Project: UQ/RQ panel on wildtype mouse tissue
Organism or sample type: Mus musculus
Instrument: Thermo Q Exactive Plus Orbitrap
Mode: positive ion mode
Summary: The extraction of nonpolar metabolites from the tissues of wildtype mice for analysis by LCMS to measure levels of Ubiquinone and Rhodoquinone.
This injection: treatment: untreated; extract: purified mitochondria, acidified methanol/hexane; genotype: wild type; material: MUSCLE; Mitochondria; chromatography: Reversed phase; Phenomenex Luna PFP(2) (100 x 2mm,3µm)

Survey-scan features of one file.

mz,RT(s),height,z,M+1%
904.591,70,1.5e4,-,-
704.529,70,1.3e4,-,-
703.540,70,2.7e4,-,-
709.512,70,1.9e4,-,-
777.552,70,1.7e4,2,83
718.564,70,1.2e4,-,-
838.554,70,1.2e4,-,-
816.705,71,1.6e4,-,-
628.529,71,1.3e4,-,-
756.034,71,1.4e4,-,-
736.575,72,1.3e4,-,-
774.568,72,1.5e4,1,56
730.570,72,1.3e4,-,-
755.534,72,2.0e4,-,-
756.550,72,1.3e4,-,-
787.599,72,1.3e4,-,-
787.610,73,1.3e4,-,-
892.660,73,2.7e4,1,59
730.556,74,1.8e4,-,-
733.534,74,2.2e4,-,-
734.020,74,1.4e4,-,-
848.632,75,5.2e4,1,44
711.507,75,2.0e4,-,-
730.572,75,2.2e4,-,-
838.555,75,1.4e4,-,-
712.008,75,1.3e4,2,63
651.536,75,2.0e4,-,-
752.537,76,1.4e4,-,-
686.518,76,1.4e4,-,-
689.494,77,2.3e4,2,64
810.589,78,1.8e4,-,-
840.568,78,1.7e4,-,-
667.481,79,2.1e4,2,76
642.479,79,1.5e4,-,-
787.594,79,1.6e4,-,-
718.551,79,1.8e4,-,-
763.610,79,1.7e4,-,-
901.747,79,1.6e4,-,-
722.508,79,1.5e4,-,-
846.618,79,1.7e4,-,-
